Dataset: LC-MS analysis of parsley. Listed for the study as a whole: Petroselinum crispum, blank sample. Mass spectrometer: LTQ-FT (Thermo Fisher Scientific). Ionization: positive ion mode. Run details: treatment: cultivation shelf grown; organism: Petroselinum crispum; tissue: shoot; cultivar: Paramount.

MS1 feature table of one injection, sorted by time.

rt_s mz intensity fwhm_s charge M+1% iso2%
3006 552.9075 7.3e4 40 - - -
3006 459.2227 6.3e4 19 1 27 -
3006 1131.3803 5.1e4 11 1 61 -
3006 502.6432 4.7e4 38 - - -
3006 789.8601 4.5e4 14 - - -
3008 741.2030 7.0e4 15 1 41 -
3008 559.1453 3.7e4 13 - - -
3010 595.2599 4.7e4 18 - - -
3013 552.9142 6.0e4 11 - - -
3015 425.0927 9.2e4 17 1 17 -
3015 614.3540 4.5e4 12 - - -
3015 502.6509 4.1e4 14 - - -
3017 537.2180 5.7e4 17 1 29 -
3017 707.2193 5.7e4 15 1 49 -
3018 763.2451 3.7e4 15 1 37 -
3022 711.1927 8.5e4 12 1 38 12
3027 609.3487 7.1e4 14 1 28 -
3027 823.2300 4.0e4 19 1 34 -
3028 614.3194 6.5e4 24 - - -
3028 552.8873 5.6e4 16 - - -
3028 442.2647 5.0e4 15 1 22 -
3030 495.2437 1.3e5 15 1 24 -
3030 339.0922 7.1e4 13 - - -
3032 989.4812 5.2e4 10 1 56 -
3034 525.1968 8.4e4 13 1 25 -
3034 1067.2318 7.1e4 15 1 65 20
3034 614.3086 6.1e4 12 - - -
3036 501.1452 1.4e5 15 1 18 -
3036 483.1346 1.3e5 17 1 21 -
3036 637.2708 4.7e4 15 1 51 -
3038 649.2874 1.1e5 15 1 28 -
3038 552.8677 5.3e4 15 - - -
3040 614.2848 6.0e4 9 - - -
3040 552.8606 5.4e4 17 - - -
3040 423.1652 4.6e4 13 - - -
3044 818.2146 5.4e4 15 1 34 -
3044 763.2448 4.1e4 15 1 41 -
3045 659.2718 9.3e4 15 1 42 -
3045 614.2932 6.2e4 19 - - -
3045 691.0827 5.3e4 24 - - -
3049 301.0706 9.0e4 25 1 23 -
3049 614.3151 6.4e4 31 - - -
3049 1225.4011 4.5e4 17 1 71 31
3053 421.2070 8.2e4 15 1 26 -
3053 552.8794 5.6e4 15 - - -
3053 1200.2775 4.6e4 19 - - -
3055 502.6222 3.6e4 17 - - -
3057 301.0707 1.3e5 11 - - -
3057 552.8863 5.4e4 35 - - -
3059 593.2079 1.3e5 15 1 31 -
3059 610.2348 1.1e5 15 1 20 -
3059 1199.2732 6.6e4 34 - - -
3059 611.2186 6.2e4 15 1 33 -
3059 691.0958 5.6e4 46 - - -
3059 697.2708 4.1e4 13 1 31 -
3062 779.2035 1.2e5 17 1 42 12
3064 614.3281 5.3e4 26 - - -
3068 995.3041 4.2e4 35 - - -
3070 460.1815 8.6e4 16 1 23 -
3070 443.1549 5.0e4 18 - - -
3070 552.8996 4.5e4 16 - - -
3070 851.2616 3.9e4 16 1 45 -
3070 425.1443 3.8e4 18 1 21 -
3072 442.2647 3.6e4 14 1 20 -
3074 807.3455 1.1e5 12 1 39 13
3074 476.1763 5.4e4 20 1 29 -
3076 614.3395 3.7e4 28 - - -
3078 552.8947 4.8e4 27 - - -
3080 586.2795 4.2e4 16 1 32 -
3080 607.3326 3.7e4 18 1 30 -
3084 767.2040 5.5e4 14 1 40 -
3086 914.4966 4.4e4 21 - - -
3088 467.2682 4.4e4 23 - - -
3092 935.3197 6.8e4 13 1 47 -
3094 614.3091 5.7e4 13 - - -
3095 693.2766 4.4e4 33 - - -
3097 631.2023 7.6e4 19 - - -
3097 614.3295 6.5e4 10 - - -
3099 614.2848 7.0e4 10 - - -
3099 552.8570 5.9e4 14 - - -
3099 691.0678 5.9e4 12 - - -
3099 888.4294 5.5e4 19 2 55 -
3099 614.2734 3.8e4 12 - - -
3101 751.1800 1.0e5 15 1 39 -
3101 789.8183 4.5e4 17 - - -
3103 452.1981 9.1e4 14 2 38 -
3103 552.8829 7.9e4 12 - - -
3103 502.6243 5.2e4 10 - - -
3103 425.0924 4.4e4 6 - - -
3103 663.3033 4.4e4 16 2 69 -
3103 559.1872 3.8e4 12 - - -
3103 719.3344 3.7e4 12 1 28 -
3105 295.1024 9.6e4 14 1 13 -
3105 871.4517 8.7e4 16 1 43 -
3105 293.1958 8.3e4 12 1 14 -
3105 1113.5559 8.0e4 10 1 40 -
3105 1088.0419 7.9e4 12 2 195 -
3105 873.4277 7.1e4 17 1 40 22
3105 1300.6603 6.8e4 10 2 128 -
3105 265.0919 6.2e4 12 - - -
3105 953.4095 6.2e4 10 - - -
3105 574.3074 5.9e4 12 - - -
3105 887.4264 5.8e4 16 - - -
3105 1080.5596 5.7e4 12 2 91 -
3105 427.1448 5.4e4 14 1 18 -
3105 463.1942 4.9e4 19 - - -
3105 1290.7280 4.6e4 14 1 70 -
3105 998.5399 3.7e4 10 1 58 -
3108 478.1496 1.1e5 12 1 16 -
3108 656.3272 9.7e4 16 2 56 -
3108 868.4439 9.4e4 12 2 76 -
3108 614.2997 9.0e4 14 - - -
3108 552.8714 8.3e4 19 - - -
3108 875.9245 7.8e4 10 - - -
3108 691.0870 7.5e4 21 - - -
3108 1326.6145 7.1e4 10 1 51 -
3108 444.2117 5.6e4 17 2 48 -
3108 502.6118 5.2e4 23 - - -
3108 1127.6362 4.5e4 47 - - -
3108 789.8068 4.0e4 20 - - -
3108 1105.7185 3.8e4 34 - - -
3108 447.2201 3.7e4 19 - - -
3110 691.0790 6.9e4 19 - - -
3110 1045.2474 5.3e4 17 1 43 24
3110 963.2575 4.1e4 11 1 51 -
3110 789.7989 3.7e4 21 - - -
3113 581.2444 7.4e4 16 1 29 -
3113 1022.5027 6.9e4 11 1 60 -
3116 699.2867 4.4e4 18 1 29 -
3118 614.3079 5.9e4 42 - - -
3120 466.2647 1.2e5 18 1 26 -
3120 449.2381 7.6e4 15 - - -
3130 429.1391 4.2e4 19 1 15 -
3130 614.3167 3.9e4 14 - - -
3132 639.2860 1.4e5 14 1 31 -
3132 656.3125 7.3e4 14 1 25 -
3132 483.1345 5.9e4 16 1 23 -
3132 665.1714 5.5e4 16 1 42 -
3136 529.2579 7.7e4 14 1 34 -
3136 614.3285 4.3e4 14 - - -
3136 552.8959 3.8e4 16 - - -
3136 691.1195 3.6e4 14 - - -
3144 614.2990 5.2e4 22 - - -
3147 552.8722 4.8e4 22 - - -
3149 781.2187 1.0e5 16 1 35 8
3151 723.1769 3.9e4 16 1 37 -
3153 614.2875 3.9e4 14 - - -
3153 552.8640 3.8e4 18 - - -
3153 691.0742 3.6e4 25 - - -
3159 637.1765 6.7e4 15 1 38 -
3159 614.3272 4.6e4 13 - - -
3161 658.2916 4.7e4 24 1 31 -
3163 751.2448 9.5e4 15 1 47 13
3163 720.1902 4.5e4 20 2 59 -
3163 783.2346 4.5e4 17 1 42 -
3166 641.2651 1.2e5 21 1 34 8
3166 614.3130 4.8e4 13 - - -
3166 552.8841 4.4e4 17 - - -
3166 614.3051 3.7e4 24 - - -
3170 466.2646 4.9e4 13 - - -
3172 1099.5999 1.3e5 23 1 20 -
3172 1100.1004 8.0e4 29 - - -
3172 865.3494 4.0e4 18 1 43 -
3175 1099.3494 8.2e4 27 2 135 -
3175 1099.0974 4.0e4 21 - - -
3177 627.2856 7.8e4 17 1 30 9
3179 614.2988 4.9e4 13 - - -
3179 552.8712 4.2e4 8 - - -
3179 691.0837 4.1e4 10 - - -
3179 857.2138 3.7e4 19 1 46 -
3183 851.2610 4.3e4 20 1 40 -
3185 995.3758 4.2e4 15 1 52 -
3185 677.2820 4.0e4 19 1 36 -
3187 647.2712 6.2e4 15 1 38 -
3187 691.1127 4.4e4 17 - - -
3188 614.3287 5.2e4 17 - - -
3192 691.1225 4.2e4 24 - - -
3194 509.1653 9.9e4 16 1 22 -
3194 552.8989 4.8e4 26 - - -
3200 479.1547 1.2e5 18 1 22 -
3202 592.2962 3.8e4 14 1 34 -
3208 575.1395 1.0e5 24 1 32 -
3213 411.0921 5.2e4 22 1 22 -
3213 614.3109 4.9e4 18 - - -
3213 691.0974 4.3e4 30 - - -
3213 592.1659 3.8e4 24 1 35 -
3218 865.3494 9.0e4 16 1 40 16
3218 552.8844 4.5e4 34 - - -
3220 879.2920 6.9e4 18 1 41 15
3220 797.1929 5.6e4 18 1 45 -
3220 815.2399 4.5e4 18 1 38 -
3220 552.8804 4.2e4 26 - - -
3222 619.2765 6.3e4 17 1 37 -
3224 691.1074 5.0e4 13 - - -
3230 614.3283 6.1e4 32 - - -
3230 861.1541 5.4e4 18 1 39 -
3230 691.1178 4.8e4 10 - - -
3234 552.9018 5.3e4 14 - - -
3238 635.1972 7.2e4 15 1 30 -
3240 995.3760 8.1e4 15 1 50 15
3249 552.8966 4.0e4 16 - - -
3249 691.1140 3.9e4 18 - - -
3253 691.1271 4.1e4 28 - - -
3253 552.9092 4.1e4 9 - - -
3254 526.2283 4.1e4 18 1 23 -
3256 509.2018 8.2e4 20 1 28 -
3256 614.3584 4.9e4 10 - - -
3256 552.9235 4.7e4 14 - - -
3258 614.3466 4.5e4 20 - - -
3262 614.3357 5.2e4 55 - - -
3264 1023.3348 1.0e5 14 1 49 17
3264 309.0968 6.0e4 24 1 20 -
3264 490.1708 4.6e4 28 1 28 -
3266 1027.3087 5.2e4 14 1 45 -
3268 614.3254 4.6e4 29 - - -
3268 552.8934 4.0e4 12 - - -
3270 685.1764 4.4e4 17 1 34 -
3277 675.2663 6.0e4 16 1 48 -
3281 581.2592 5.5e4 16 1 42 -
3283 614.3128 3.7e4 18 - - -
3287 456.2803 4.7e4 18 - - -
3291 563.1395 4.2e4 16 1 20 -
3291 614.2947 4.1e4 20 - - -
3293 614.3180 4.1e4 33 - - -
3295 533.2570 6.7e4 16 1 21 -
3295 808.2381 6.1e4 18 1 29 -
3295 549.2309 5.5e4 14 1 29 -
3298 1005.2673 9.5e4 16 1 51 16
3298 379.2326 5.1e4 14 1 24 -
3298 733.1973 3.9e4 16 2 52 -
3300 634.2133 1.3e5 28 1 34 6
3300 937.3714 6.2e4 14 1 49 19
3300 1086.4404 5.4e4 12 1 44 -
3300 552.8899 4.3e4 30 - - -
3302 614.3050 7.2e4 8 - - -
3302 552.8771 5.9e4 8 - - -
3302 691.0899 5.6e4 10 - - -
3304 413.1080 1.1e5 26 - - -
3306 1175.3258 1.3e5 20 1 59 31
3306 953.2361 8.3e4 20 1 54 13
3306 552.9023 7.0e4 14 - - -
3306 789.1881 5.1e4 20 1 47 -
3306 586.1044 4.4e4 24 2 65 -
3306 1011.2780 3.7e4 18 1 42 -
3308 614.3373 7.3e4 20 - - -
3308 691.1226 6.2e4 22 - - -
3308 1117.2200 4.3e4 22 1 49 20
3308 471.1500 4.2e4 24 1 22 -
3308 635.2169 4.0e4 12 - - -
3308 502.6406 3.6e4 12 - - -
3310 581.1270 5.5e4 30 1 37 -
3310 561.1602 4.4e4 24 - - -
3310 789.8524 3.8e4 18 - - -
3312 614.3302 7.8e4 12 - - -
3312 582.2486 5.7e4 14 1 39 -
3314 597.1009 7.7e4 30 1 31 -
3314 614.3488 6.3e4 14 - - -
3314 552.9104 5.6e4 32 - - -
3316 831.2354 8.1e4 16 1 46 9
3318 552.8877 5.5e4 10 - - -
3320 614.3109 5.5e4 8 - - -
3320 691.0956 4.8e4 14 - - -
3326 490.1708 6.3e4 18 1 18 -
3326 839.2612 3.7e4 18 - - -
3330 661.2870 5.4e4 27 1 41 -
3332 675.2662 6.4e4 17 1 39 -
3334 821.2499 1.2e5 15 1 43 16
3336 691.1044 3.7e4 15 - - -
3338 1203.3764 4.0e4 15 1 58 26
3340 528.3014 8.4e4 13 1 23 -
3340 981.3608 4.7e4 15 1 43 18
3343 831.2352 6.6e4 18 1 40 -
3347 614.3399 9.1e4 14 - - -
3347 552.9070 7.9e4 16 - - -
3347 691.1290 7.8e4 20 - - -
3347 502.6419 5.1e4 32 - - -
3347 789.8598 4.5e4 12 - - -
3349 639.1694 1.3e5 23 1 32 7
3349 671.1068 1.0e5 25 1 47 -
3349 1034.3889 6.1e4 15 1 60 -
3349 1287.2861 5.5e4 21 1 52 -
3349 944.2511 4.3e4 13 2 85 -
3349 473.1526 3.9e4 21 - - -
3349 1105.2843 3.9e4 18 1 63 35
3352 644.1468 1.3e5 19 2 94 -
3352 435.1289 1.1e5 23 - - -
3352 952.2392 8.1e4 15 2 124 -
3352 1255.3530 4.6e4 15 1 52 -
3352 1260.3284 4.6e4 13 2 135 -
3352 453.1207 4.3e4 21 1 41 -
3352 418.2073 4.1e4 18 - - -
3352 953.7422 3.7e4 13 - - -
3354 1233.2898 1.3e5 17 1 62 -
3354 494.1661 1.0e5 19 1 27 -
3354 636.1612 9.5e4 13 2 50 -
3354 905.2302 5.7e4 17 1 40 -
3354 1271.3252 5.1e4 17 1 48 -
3356 923.2838 1.2e5 17 1 41 28
3356 584.2643 4.6e4 11 - - -
3356 887.2628 4.0e4 15 1 49 -
3356 1286.2811 3.8e4 17 - - -
3358 271.0813 8.6e4 17 - - -
3358 471.1403 7.9e4 21 - - -
3358 1089.3246 6.4e4 15 1 50 -
3358 1106.3515 6.1e4 16 - - -
3358 761.2308 4.7e4 13 - - -
3358 1250.3135 3.9e4 17 1 64 -
3358 659.1560 3.7e4 21 - - -
3360 662.2451 5.8e4 23 1 53 -
3362 1105.7473 6.9e4 20 - - -
3362 923.2180 6.8e4 10 2 66 -
3362 615.1250 6.7e4 12 2 69 -
3362 394.9223 6.7e4 36 - - -
3362 617.1542 4.7e4 20 - - -
3364 649.2135 9.8e4 14 - - -
3364 789.8020 8.9e4 14 - - -
3364 894.1952 6.7e4 12 2 70 -
3364 1299.3623 6.5e4 10 1 46 -
3364 394.9081 5.5e4 28 - - -
3364 368.5821 5.4e4 16 - - -
3364 599.1762 4.5e4 14 - - -
3364 829.2198 3.8e4 12 - - -
3364 1463.4120 3.7e4 10 1 111 -
3366 691.1054 1.3e5 24 - - -
3366 1011.2268 9.6e4 14 1 50 -
3366 1405.3702 7.2e4 17 1 86 -
3366 490.1711 6.1e4 22 - - -
3366 703.1880 6.0e4 21 - - -
3366 460.7407 5.2e4 22 - - -
3366 395.0822 4.4e4 12 - - -
3366 1192.2792 4.2e4 9 1 55 -
3368 1048.3097 7.8e4 23 1 58 -
3368 846.0706 7.7e4 53 - - -
3368 559.4514 6.2e4 51 - - -
3368 437.1262 5.5e4 12 - - -
3370 678.3060 1.2e5 13 1 48 -
3370 502.6267 1.0e5 30 - - -
3370 377.0868 9.9e4 10 - - -
3370 413.1007 9.8e4 12 - - -
3370 1241.3213 9.6e4 12 1 59 -
3370 613.6917 8.7e4 51 - - -
3370 552.8610 8.3e4 23 - - -
3370 520.7145 6.7e4 48 - - -
3370 502.5990 5.8e4 19 - - -
3370 147.0436 4.7e4 36 - - -
3370 460.7243 4.6e4 27 - - -
3370 451.0699 4.3e4 44 - - -
3370 516.7266 4.1e4 46 - - -
3370 448.2605 4.1e4 46 - - -
3370 1173.7667 4.0e4 10 - - -
3372 597.1004 1.3e5 14 - - -
3372 560.3225 1.2e5 51 - - -
3372 1125.8721 9.3e4 40 - - -
3372 845.0769 7.1e4 48 - - -
3372 480.4921 6.6e4 53 - - -
3372 425.2986 5.2e4 18 - - -
3374 562.0729 1.2e5 51 - - -
3374 481.1346 1.1e5 51 - - -
3374 581.1271 1.1e5 43 - - -
3374 1185.2865 1.1e5 28 - - -
3374 1121.2973 1.0e5 32 - - -
3374 1122.3600 1.0e5 44 - - -
3374 1127.6357 1.0e5 50 - - -
3374 607.1302 7.2e4 29 - - -
3374 483.0722 6.8e4 51 - - -
3374 516.2325 5.1e4 53 - - -
3374 368.5925 4.8e4 30 - - -
3374 291.0863 4.8e4 12 - - -
3374 1121.1318 4.7e4 26 - - -
3374 368.5832 4.7e4 18 - - -
3374 960.9603 4.6e4 48 - - -
3374 564.2764 4.2e4 46 - - -
3374 450.2235 3.9e4 34 - - -
3374 479.1550 3.6e4 13 - - -
3376 561.1963 1.3e5 51 - - -
3376 612.6468 1.2e5 51 - - -
3376 789.8163 1.1e5 21 - - -
3376 394.9122 1.0e5 17 - - -
3376 576.1555 1.0e5 38 - - -
3376 1105.7235 8.5e4 22 - - -
3376 460.7321 8.4e4 19 - - -
3376 921.4414 8.2e4 22 - - -
3376 518.0906 7.0e4 48 - - -
3376 936.2279 4.7e4 29 - - -
3376 359.0762 3.9e4 22 - - -
3376 772.1817 3.8e4 36 - - -
3376 327.6632 3.6e4 52 - - -
3378 502.6178 1.3e5 21 - - -
3378 1382.1393 9.8e4 28 - - -
3378 610.5679 8.7e4 51 - - -
3378 425.2922 7.9e4 18 - - -
3378 615.7917 7.1e4 46 - - -
3378 479.8515 6.5e4 51 - - -
3378 481.7787 6.3e4 48 - - -
3378 1145.2272 5.1e4 28 - - -
3378 789.1315 4.8e4 32 - - -
3378 749.4231 3.9e4 40 - - -
3378 517.5939 3.8e4 51 - - -
3378 552.8506 3.7e4 12 - - -
3379 677.0215 1.3e5 46 - - -
